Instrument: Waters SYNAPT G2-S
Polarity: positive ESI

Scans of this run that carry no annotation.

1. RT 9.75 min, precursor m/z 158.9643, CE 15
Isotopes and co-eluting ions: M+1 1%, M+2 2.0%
104.061 <100> / 108.083 <51>
115.056 <27> / 136.085 <51>
143.072 <56> / 143.092 <34>

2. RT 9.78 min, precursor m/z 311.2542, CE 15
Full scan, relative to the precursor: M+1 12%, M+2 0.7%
112.883 <76> / 149.155 <78>
176.060 <76> / 191.940 <50>
205.134 <59> / 243.774 <57>
267.155 <76> / 267.723 <67>
308.892 <65> / 311.254 <100>

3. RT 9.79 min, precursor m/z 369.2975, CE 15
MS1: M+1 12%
177.000 <26> / 226.797 <35>
233.810 <34> / 243.832 <33>
251.273 <26> / 254.927 <20>
278.048 <35> / 334.013 <18>
349.726 <24> / 369.293 <100>

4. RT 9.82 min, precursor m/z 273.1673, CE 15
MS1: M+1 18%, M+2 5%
146.063 <28> / 151.056 <43>
165.010 <48> / 192.105 <33>
232.207 <23> / 257.134 <35>
263.789 <53> / 273.168 <100>

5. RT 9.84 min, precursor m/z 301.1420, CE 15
107.080 <56> / 117.157 <51>
126.891 <96> / 132.130 <47>
167.015 <61> / 179.858 <50>
221.148 <60> / 264.958 <100>
281.341 <56> / 301.144 <53>

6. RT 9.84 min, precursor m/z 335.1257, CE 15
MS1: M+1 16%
109.977 <67> / 112.958 <58>
115.086 <88> / 145.086 <48>
219.054 <55> / 284.971 <60>
293.336 <52> / 302.831 <45>
306.064 <100> / 326.765 <98>

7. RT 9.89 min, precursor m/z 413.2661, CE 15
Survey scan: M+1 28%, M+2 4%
117.856 <76> / 123.082 <34>
156.176 <100> / 177.113 <44>
245.067 <39> / 301.073 <61>
332.177 <63> / 356.329 <39>
359.218 <32> / 406.169 <37>

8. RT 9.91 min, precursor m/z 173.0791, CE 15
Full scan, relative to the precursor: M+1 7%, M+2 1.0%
104.106 <100> / 115.054 <28>
117.060 <35> / 123.104 <27>
142.078 <28> / 143.076 <70>
143.840 <31> / 145.079 <31>
145.098 <72> / 169.182 <34>

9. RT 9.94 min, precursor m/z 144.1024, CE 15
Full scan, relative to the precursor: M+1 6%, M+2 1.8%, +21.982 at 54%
105.954 <82> / 120.094 <54>
126.038 <58> / 144.104 <100>

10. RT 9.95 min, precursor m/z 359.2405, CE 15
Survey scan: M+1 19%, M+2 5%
151.125 <3> / 224.025 <4>
225.010 <4> / 233.078 <5>
283.136 <5> / 321.159 <5>
344.133 <8> / 359.239 <100>

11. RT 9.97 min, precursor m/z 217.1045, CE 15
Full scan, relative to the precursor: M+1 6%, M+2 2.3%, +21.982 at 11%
100.004 <100> / 114.968 <86>
139.048 <54> / 140.985 <69>
144.166 <57> / 147.156 <55>
148.916 <86> / 173.089 <57>
210.755 <79> / 210.939 <60>

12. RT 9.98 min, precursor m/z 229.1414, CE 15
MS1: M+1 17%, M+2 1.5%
107.060 <44> / 145.084 <47>
148.084 <74> / 149.096 <53>
172.087 <100> / 174.124 <48>
186.064 <56> / 187.087 <88>
201.843 <49> / 217.042 <51>

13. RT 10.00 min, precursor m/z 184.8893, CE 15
120.079 <39> / 122.087 <54>
146.982 <46> / 160.043 <41>
162.109 <100>

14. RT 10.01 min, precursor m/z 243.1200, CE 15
107.061 <36> / 118.064 <32>
121.076 <77> / 124.086 <53>
147.091 <45> / 155.061 <100>
197.209 <55> / 202.127 <55>
202.133 <43>

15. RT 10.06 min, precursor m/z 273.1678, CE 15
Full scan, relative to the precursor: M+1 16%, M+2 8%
103.014 <30> / 126.046 <30>
131.084 <33> / 145.077 <40>
145.086 <46> / 176.120 <46>
212.134 <33> / 250.743 <30>
252.152 <62> / 273.164 <100>

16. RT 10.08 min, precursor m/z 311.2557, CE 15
142.114 <38> / 149.026 <51>
159.103 <41> / 172.062 <41>
184.891 <51> / 203.858 <100>
210.098 <38> / 211.944 <84>
300.189 <81>

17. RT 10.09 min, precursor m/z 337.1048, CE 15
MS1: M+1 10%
227.060 <57> / 253.049 <71>
263.182 <75> / 281.075 <57>
296.098 <68> / 337.103 <100>

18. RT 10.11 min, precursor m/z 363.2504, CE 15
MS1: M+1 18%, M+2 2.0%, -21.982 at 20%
153.129 <100> / 208.236 <58>
250.230 <74> / 301.818 <72>
303.248 <74> / 312.378 <65>
313.317 <72> / 322.072 <75>
327.675 <100> / 361.264 <61>

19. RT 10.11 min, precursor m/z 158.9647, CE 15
107.047 <100> / 115.058 <83>
120.083 <93> / 122.071 <73>
131.069 <37> / 140.052 <37>

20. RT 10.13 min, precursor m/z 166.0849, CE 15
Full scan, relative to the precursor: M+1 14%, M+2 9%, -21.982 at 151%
107.062 <91> / 111.089 <100>
115.052 <33> / 116.062 <37>
141.071 <46> / 154.063 <48>

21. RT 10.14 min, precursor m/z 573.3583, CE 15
167.006 <41> / 216.924 <45>
218.133 <38> / 243.020 <39>
263.868 <48> / 288.921 <30>
382.183 <45> / 473.313 <30>
538.705 <100> / 541.227 <85>

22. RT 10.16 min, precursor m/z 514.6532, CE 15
100.943 <30> / 184.890 <100>
185.890 <39> / 229.102 <28>
273.821 <45> / 326.002 <53>
347.227 <29> / 439.726 <54>
447.345 <28> / 489.792 <43>

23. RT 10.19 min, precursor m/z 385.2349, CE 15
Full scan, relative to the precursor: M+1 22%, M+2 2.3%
184.886 <100> / 185.089 <26>
191.022 <28> / 217.101 <32>
224.279 <35> / 283.190 <40>
328.163 <40> / 328.945 <29>
354.739 <65>

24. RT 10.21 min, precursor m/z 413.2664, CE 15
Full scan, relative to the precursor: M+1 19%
149.047 <100> / 154.971 <72>
216.067 <55> / 319.134 <79>
344.891 <90> / 371.244 <100>
413.271 <90>

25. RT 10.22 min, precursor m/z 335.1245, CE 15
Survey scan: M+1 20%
112.960 <69> / 136.057 <100>
192.012 <96> / 281.139 <88>

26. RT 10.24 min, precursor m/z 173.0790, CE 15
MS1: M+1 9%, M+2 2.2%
104.052 <55> / 111.098 <55>
111.857 <62> / 132.129 <65>
136.103 <60> / 138.136 <48>
138.870 <83> / 139.186 <90>
147.858 <100> / 165.160 <45>

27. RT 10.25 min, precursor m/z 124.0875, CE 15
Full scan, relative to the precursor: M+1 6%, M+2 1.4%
123.093 <100>

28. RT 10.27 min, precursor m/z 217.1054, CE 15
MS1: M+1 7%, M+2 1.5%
115.057 <67> / 134.096 <38>
135.069 <77> / 136.058 <44>
148.118 <74> / 151.024 <67>
151.036 <100> / 156.080 <100>
163.038 <49> / 184.123 <82>

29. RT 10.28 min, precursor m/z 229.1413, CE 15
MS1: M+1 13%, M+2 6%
119.154 <57> / 132.077 <41>
144.057 <35> / 148.089 <48>
149.083 <36> / 159.063 <37>
159.107 <35> / 179.153 <33>
189.113 <100> / 190.162 <70>

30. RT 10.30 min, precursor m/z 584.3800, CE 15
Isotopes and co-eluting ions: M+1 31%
163.011 <4> / 202.128 <4>
244.979 <5> / 430.984 <4>
461.047 <4> / 491.176 <4>
506.416 <6> / 543.994 <5>
562.087 <4> / 584.379 <100>

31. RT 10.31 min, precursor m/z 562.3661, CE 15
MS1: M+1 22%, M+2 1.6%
151.820 <2> / 217.755 <2>
322.397 <4> / 404.072 <2>
409.141 <2> / 467.893 <3>
494.248 <2> / 494.354 <3>
546.095 <2> / 562.366 <100>

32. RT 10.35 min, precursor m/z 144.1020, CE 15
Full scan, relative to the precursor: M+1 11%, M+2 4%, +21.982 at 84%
142.068 <100>

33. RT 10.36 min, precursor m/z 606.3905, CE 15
221.084 <28> / 237.110 <28>
275.038 <100> / 291.210 <37>
309.122 <30> / 355.076 <28>
401.134 <28> / 486.374 <44>
502.759 <48> / 559.439 <28>

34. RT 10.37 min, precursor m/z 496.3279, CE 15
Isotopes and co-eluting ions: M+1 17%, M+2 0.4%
140.834 <18> / 144.002 <13>
158.966 <13> / 211.871 <14>
259.037 <13> / 267.923 <15>
337.809 <18> / 426.746 <13>
468.285 <15> / 496.327 <100>

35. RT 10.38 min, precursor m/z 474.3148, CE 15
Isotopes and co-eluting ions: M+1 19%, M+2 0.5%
169.083 <6> / 190.004 <5>
270.715 <4> / 272.197 <4>
386.008 <5> / 395.860 <5>
406.668 <4> / 410.980 <5>
470.553 <8> / 474.315 <100>

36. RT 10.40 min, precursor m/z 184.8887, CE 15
124.087 <45> / 144.085 <61>
156.086 <100> / 160.067 <71>

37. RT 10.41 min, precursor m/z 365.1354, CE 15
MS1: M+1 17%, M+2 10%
120.082 <51> / 240.919 <54>
309.049 <41> / 322.040 <38>
328.131 <51> / 349.174 <100>
365.139 <49>

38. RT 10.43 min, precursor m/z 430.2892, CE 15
147.062 <100> / 167.131 <46>
204.033 <61> / 209.046 <39>
263.758 <41> / 329.284 <39>
338.769 <40> / 374.082 <67>
405.678 <45> / 430.289 <42>

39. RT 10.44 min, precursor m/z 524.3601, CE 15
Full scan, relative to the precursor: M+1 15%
114.069 <6> / 154.867 <5>
184.887 <17> / 238.046 <5>
253.871 <7> / 256.131 <17>
502.826 <6> / 504.936 <6>
517.077 <7> / 524.357 <100>

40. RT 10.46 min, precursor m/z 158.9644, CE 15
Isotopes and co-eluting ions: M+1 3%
104.050 <31> / 116.049 <100>
118.068 <31> / 135.091 <55>
139.143 <43> / 142.067 <49>

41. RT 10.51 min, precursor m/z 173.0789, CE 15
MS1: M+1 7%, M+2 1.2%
104.103 <39> / 104.878 <28>
105.122 <29> / 108.068 <50>
115.056 <45> / 135.142 <31>
143.183 <56> / 145.076 <40>
153.061 <39> / 169.981 <100>

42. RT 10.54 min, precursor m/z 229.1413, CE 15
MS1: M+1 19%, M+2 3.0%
106.065 <28> / 174.128 <53>
189.116 <31> / 229.144 <100>

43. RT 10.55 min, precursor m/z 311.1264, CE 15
172.086 <38> / 193.123 <36>
222.116 <43> / 228.148 <36>
231.177 <50> / 260.978 <100>
266.187 <79> / 308.383 <43>

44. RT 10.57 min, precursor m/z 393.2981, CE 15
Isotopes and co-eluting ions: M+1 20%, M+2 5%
141.148 <7> / 167.112 <6>
260.305 <7> / 277.217 <6>
282.174 <7> / 283.920 <6>
301.049 <6> / 333.220 <6>
384.009 <6> / 393.296 <100>

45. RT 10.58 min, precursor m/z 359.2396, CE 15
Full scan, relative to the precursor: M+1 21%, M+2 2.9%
144.833 <13> / 159.884 <16>
164.048 <14> / 192.142 <9>
237.024 <10> / 238.206 <11>
290.811 <12> / 304.112 <14>
359.235 <100> / 359.245 <99>

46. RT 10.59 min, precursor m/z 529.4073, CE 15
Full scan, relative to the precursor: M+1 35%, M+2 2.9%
107.967 <45> / 135.005 <100>
173.028 <50> / 184.893 <48>
191.111 <50> / 238.088 <45>
240.923 <53> / 416.286 <76>
428.199 <48> / 526.399 <52>

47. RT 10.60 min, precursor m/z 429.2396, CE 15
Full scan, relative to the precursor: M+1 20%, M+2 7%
158.968 <52> / 184.982 <71>
219.060 <50> / 236.204 <58>
311.081 <71> / 311.293 <100>
316.849 <42> / 361.991 <58>
380.821 <61>

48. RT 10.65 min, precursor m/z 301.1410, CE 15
120.989 <38> / 171.069 <100>
225.153 <24> / 260.216 <29>
261.184 <35>

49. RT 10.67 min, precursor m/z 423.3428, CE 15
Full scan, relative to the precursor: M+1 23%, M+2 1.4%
157.084 <55> / 197.076 <69>
207.010 <66> / 213.015 <100>
249.051 <52> / 309.111 <48>
367.259 <55>

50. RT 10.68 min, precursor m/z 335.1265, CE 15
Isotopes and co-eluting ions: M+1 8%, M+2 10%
157.067 <100> / 201.046 <72>
213.117 <80>

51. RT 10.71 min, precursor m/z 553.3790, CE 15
156.987 <16> / 316.375 <13>
323.224 <17> / 364.084 <10>
430.683 <11> / 462.747 <13>
478.834 <13> / 524.560 <17>
527.763 <10> / 553.381 <100>

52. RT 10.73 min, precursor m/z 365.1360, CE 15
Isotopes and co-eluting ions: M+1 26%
106.034 <43> / 167.142 <100>
184.889 <45> / 195.057 <32>
277.099 <55> / 328.850 <36>
350.065 <34> / 354.812 <38>
365.140 <40>

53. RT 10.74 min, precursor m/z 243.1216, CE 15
132.884 <45> / 143.072 <51>
144.057 <49> / 146.096 <46>
148.086 <43> / 148.113 <100>
156.083 <40> / 188.102 <63>
228.100 <46>

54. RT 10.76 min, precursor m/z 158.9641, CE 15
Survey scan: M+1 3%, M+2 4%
102.909 <88> / 117.099 <47>
122.946 <62> / 129.170 <50>
135.095 <100> / 137.060 <72>
138.984 <88> / 142.059 <72>
142.064 <67> / 155.000 <84>

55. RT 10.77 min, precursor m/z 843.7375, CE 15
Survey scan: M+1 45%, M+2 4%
163.017 <14> / 269.295 <18>
355.837 <20> / 427.791 <13>
447.320 <16> / 554.779 <17>
598.854 <14> / 625.659 <17>
664.703 <14> / 843.735 <100>

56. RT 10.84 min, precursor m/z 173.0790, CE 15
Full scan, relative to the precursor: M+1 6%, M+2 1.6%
107.061 <71> / 127.938 <85>
132.058 <100> / 144.080 <93>
144.084 <97> / 149.812 <74>
157.930 <94> / 159.124 <91>
160.923 <88> / 171.069 <100>

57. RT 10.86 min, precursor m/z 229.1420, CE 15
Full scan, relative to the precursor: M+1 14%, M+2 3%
133.086 <37> / 142.087 <63>
148.087 <100> / 174.127 <78>
188.072 <54> / 198.091 <41>
203.107 <37>

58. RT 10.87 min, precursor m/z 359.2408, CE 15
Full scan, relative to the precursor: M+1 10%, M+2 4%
106.063 <6> / 172.992 <6>
173.015 <7> / 185.222 <4>
219.129 <5> / 277.136 <6>
280.233 <4> / 303.276 <5>
343.149 <6> / 359.241 <100>

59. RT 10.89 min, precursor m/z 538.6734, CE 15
151.937 <36> / 175.050 <31>
265.934 <34> / 271.957 <31>
308.263 <39> / 332.655 <32>
364.752 <31> / 391.155 <32>
452.767 <28> / 538.667 <100>

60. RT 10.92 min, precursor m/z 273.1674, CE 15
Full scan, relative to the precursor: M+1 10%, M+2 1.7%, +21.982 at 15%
129.069 <57> / 178.919 <100>
231.121 <49> / 273.169 <100>
